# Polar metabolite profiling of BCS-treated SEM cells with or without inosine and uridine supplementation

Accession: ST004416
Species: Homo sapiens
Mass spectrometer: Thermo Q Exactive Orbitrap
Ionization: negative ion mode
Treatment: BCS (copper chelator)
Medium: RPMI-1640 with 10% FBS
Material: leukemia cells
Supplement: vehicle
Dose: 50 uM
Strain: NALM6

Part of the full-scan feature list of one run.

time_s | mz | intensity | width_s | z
138 | 241.145 | 1.0e6 | 7 | -
138 | 165.042 | 6.2e5 | 13 | -
138 | 109.042 | 6.0e5 | 9 | -
138 | 241.085 | 5.4e5 | 7 | -
138 | 256.156 | 3.7e5 | 10 | -
138 | 379.207 | 3.2e5 | 25 | -
138 | 209.010 | 3.1e5 | 13 | -
138 | 83.025 | 3.1e5 | 8 | -
138 | 257.140 | 3.1e5 | 7 | -
138 | 217.043 | 3.0e5 | 7 | -
138 | 312.291 | 2.4e5 | 11 | -
138 | 71.014 | 2.1e5 | 21 | -
138 | 277.943 | 2.0e5 | 15 | -
138 | 175.099 | 1.9e5 | 7 | -
139 | 438.991 | 8.9e5 | 15 | -
139 | 258.171 | 7.0e5 | 9 | -
139 | 243.160 | 5.6e5 | 10 | -
139 | 183.104 | 4.4e5 | 6 | -
139 | 199.098 | 2.7e5 | 22 | -
139 | 738.511 | 2.6e5 | 17 | -
139 | 121.078 | 2.6e5 | 13 | -
139 | 327.180 | 2.5e5 | 17 | -
139 | 226.009 | 2.3e5 | 7 | -
139 | 187.099 | 2.2e5 | 22 | -
139 | 393.981 | 2.2e5 | 9 | -
139 | 298.156 | 2.1e5 | 32 | -
139 | 96.977 | 2.1e5 | 32 | -
139 | 161.010 | 2.0e5 | 6 | -
139 | 171.989 | 1.9e5 | 8 | -
139 | 197.992 | 1.8e5 | 18 | -
140 | 173.119 | 5.7e5 | 23 | -
140 | 187.008 | 2.9e5 | 10 | -
140 | 751.552 | 2.8e5 | 43 | -
141 | 94.226 | 6.9e5 | 7 | -
141 | 89.024 | 5.5e5 | 73 | -
141 | 108.004 | 5.0e5 | 10 | -
141 | 185.988 | 2.0e5 | 9 | -
141 | 164.019 | 2.0e5 | 6 | -
141 | 107.037 | 2.0e5 | 6 | -
141 | 664.057 | 1.9e5 | 12 | -
141 | 74.025 | 1.7e5 | 37 | -
141 | 99.020 | 1.4e5 | 14 | -
142 | 201.974 | 6.6e5 | 13 | -
142 | 153.024 | 4.3e5 | 7 | -
142 | 245.972 | 3.5e5 | 10 | -
142 | 169.009 | 3.0e5 | 15 | -
142 | 202.109 | 2.8e5 | 14 | -
142 | 166.016 | 2.6e5 | 46 | -
142 | 107.062 | 2.5e5 | 16 | -
142 | 106.996 | 2.5e5 | 5 | -
142 | 486.940 | 1.7e5 | 9 | -
142 | 71.890 | 1.6e5 | 6 | -
142 | 181.017 | 1.6e5 | 9 | -
142 | 309.102 | 1.6e5 | 7 | -
142 | 201.078 | 1.5e5 | 16 | -
143 | 149.037 | 1.3e6 | 15 | -
143 | 279.992 | 1.3e6 | 14 | 1
143 | 260.028 | 1.2e6 | 26 | 2
143 | 206.005 | 8.5e5 | 14 | -
143 | 623.981 | 6.1e5 | 9 | 1
143 | 207.013 | 5.4e5 | 14 | -
143 | 515.981 | 5.0e5 | 8 | -
143 | 126.997 | 4.4e5 | 12 | -
143 | 136.055 | 2.8e5 | 16 | -
143 | 78.225 | 2.7e5 | 9 | -
143 | 716.526 | 2.3e5 | 23 | -
143 | 854.597 | 1.6e5 | 31 | -
143 | 214.001 | 1.5e5 | 9 | -
145 | 199.976 | 1.6e6 | 14 | -
145 | 125.989 | 1.6e6 | 13 | -
145 | 141.984 | 1.0e6 | 10 | -
145 | 127.986 | 4.8e5 | 10 | -
145 | 176.036 | 4.5e5 | 13 | -
145 | 200.130 | 3.6e5 | 15 | -
145 | 167.047 | 2.9e5 | 10 | -
145 | 73.453 | 2.0e5 | 9 | -
145 | 91.178 | 1.3e5 | 14 | -
145 | 195.013 | 1.3e5 | 12 | -
145 | 173.010 | 1.2e5 | 17 | -
146 | 161.037 | 1.6e6 | 14 | 1
146 | 135.031 | 1.5e6 | 58 | -
146 | 518.051 | 7.6e5 | 12 | -
146 | 157.088 | 4.1e5 | 18 | -
146 | 108.004 | 3.4e5 | 10 | -
146 | 143.981 | 2.6e5 | 12 | -
146 | 872.603 | 2.4e5 | 23 | -
146 | 375.249 | 2.3e5 | 12 | -
146 | 866.560 | 1.8e5 | 10 | -
146 | 146.026 | 1.5e5 | 15 | -
146 | 82.030 | 1.2e5 | 15 | -
147 | 560.993 | 6.2e5 | 10 | 1
147 | 185.083 | 4.1e5 | 15 | -
147 | 75.009 | 2.9e5 | 41 | -
147 | 169.088 | 1.7e5 | 9 | -
147 | 201.982 | 1.7e5 | 36 | -
147 | 232.024 | 1.5e5 | 7 | -
147 | 98.967 | 1.2e5 | 9 | -
148 | 192.068 | 6.2e5 | 14 | -
148 | 503.980 | 5.4e5 | 17 | -
148 | 475.111 | 3.8e5 | 12 | -
148 | 197.013 | 2.1e5 | 13 | -
148 | 133.013 | 1.9e5 | 8 | -
148 | 178.011 | 1.3e5 | 9 | -
149 | 187.062 | 5.4e5 | 16 | -
149 | 149.999 | 4.1e5 | 9 | -
149 | 137.037 | 3.3e5 | 24 | -
149 | 133.042 | 2.6e5 | 24 | -
149 | 259.012 | 2.4e5 | 21 | -
149 | 201.114 | 1.9e5 | 29 | -
149 | 197.083 | 1.8e5 | 23 | -
149 | 71.890 | 1.5e5 | 8 | -
149 | 172.099 | 1.2e5 | 12 | -
150 | 177.032 | 1.1e6 | 20 | -
150 | 171.067 | 3.6e5 | 21 | -
150 | 122.026 | 3.6e5 | 46 | -
150 | 520.072 | 3.4e5 | 28 | -
150 | 168.014 | 2.1e5 | 16 | -
150 | 106.042 | 1.9e5 | 7 | -
150 | 185.119 | 1.7e5 | 18 | -
150 | 125.062 | 1.7e5 | 7 | -
150 | 313.165 | 1.1e5 | 20 | -
151 | 182.988 | 7.2e5 | 15 | -
151 | 364.061 | 7.1e5 | 17 | 1
151 | 143.073 | 2.5e5 | 21 | -
151 | 213.964 | 1.7e5 | 8 | -
151 | 269.212 | 1.6e5 | 6 | -
151 | 504.984 | 1.4e5 | 10 | -
153 | 137.026 | 3.6e5 | 17 | -
153 | 461.041 | 2.7e5 | 21 | -
153 | 194.046 | 1.3e5 | 7 | -
153 | 193.063 | 1.2e5 | 17 | -
154 | 121.001 | 1.7e6 | 14 | -
154 | 199.008 | 2.8e5 | 14 | -
154 | 790.546 | 2.5e5 | 12 | -
154 | 294.179 | 2.0e5 | 13 | -
154 | 100.986 | 1.9e5 | 38 | -
154 | 126.987 | 1.2e5 | 9 | -
155 | 190.055 | 6.6e5 | 16 | -
155 | 805.988 | 4.0e5 | 14 | 1
155 | 536.095 | 3.0e5 | 22 | -
155 | 101.061 | 2.6e5 | 20 | -
155 | 71.890 | 2.2e5 | 6 | -
155 | 159.104 | 2.0e5 | 17 | -
155 | 178.997 | 2.0e5 | 12 | -
155 | 163.052 | 1.9e5 | 15 | -
155 | 140.037 | 1.5e5 | 21 | -
155 | 745.560 | 1.3e5 | 9 | -
155 | 94.995 | 1.2e5 | 20 | -
155 | 615.025 | 1.1e5 | 7 | -
156 | 147.021 | 6.4e5 | 30 | -
156 | 735.174 | 4.5e5 | 12 | -
156 | 94.226 | 2.7e5 | 12 | -
156 | 157.052 | 2.5e5 | 20 | -
156 | 108.004 | 2.3e5 | 8 | -
156 | 172.000 | 2.0e5 | 12 | -
156 | 151.041 | 1.6e5 | 7 | -
156 | 243.124 | 1.5e5 | 10 | -
156 | 894.589 | 1.3e5 | 10 | -
156 | 94.336 | 9.7e4 | 7 | -
157 | 519.069 | 1.2e6 | 26 | -
157 | 186.114 | 9.2e5 | 21 | -
157 | 228.023 | 3.0e5 | 10 | -
157 | 649.987 | 2.8e5 | 18 | -
157 | 350.014 | 2.8e5 | 15 | -
157 | 154.997 | 1.8e5 | 6 | -
157 | 724.524 | 1.6e5 | 14 | -
157 | 275.006 | 1.3e5 | 7 | -
157 | 202.036 | 9.7e4 | 8 | -
158 | 734.009 | 5.9e5 | 12 | 1
158 | 170.003 | 5.6e5 | 10 | -
158 | 178.052 | 3.7e5 | 16 | -
158 | 852.004 | 2.0e5 | 5 | -
158 | 795.562 | 2.0e5 | 29 | -
158 | 746.515 | 2.0e5 | 29 | -
158 | 93.035 | 1.9e5 | 14 | -
158 | 145.016 | 1.8e5 | 23 | -
158 | 99.020 | 1.5e5 | 16 | -
158 | 156.002 | 1.4e5 | 9 | -
158 | 823.587 | 1.2e5 | 17 | -
159 | 150.003 | 6.3e5 | 26 | -
159 | 147.058 | 5.3e5 | 12 | -
159 | 115.041 | 3.1e5 | 14 | -
159 | 71.890 | 2.4e5 | 5 | -
159 | 736.178 | 1.7e5 | 13 | -
159 | 277.943 | 1.5e5 | 10 | -
159 | 616.473 | 1.2e5 | 8 | -
159 | 395.000 | 1.0e5 | 7 | -
161 | 109.042 | 9.5e5 | 6 | -
161 | 310.002 | 3.4e5 | 12 | -
161 | 763.037 | 2.9e5 | 8 | -
161 | 229.145 | 2.6e5 | 22 | -
161 | 833.991 | 2.1e5 | 8 | -
161 | 185.988 | 1.8e5 | 18 | -
161 | 156.014 | 1.5e5 | 15 | -
161 | 173.083 | 1.1e5 | 12 | -
162 | 397.947 | 1.2e6 | 18 | -
162 | 180.989 | 6.5e5 | 29 | -
162 | 322.980 | 3.5e5 | 18 | -
162 | 161.010 | 2.2e5 | 20 | -
162 | 275.013 | 1.2e5 | 14 | -
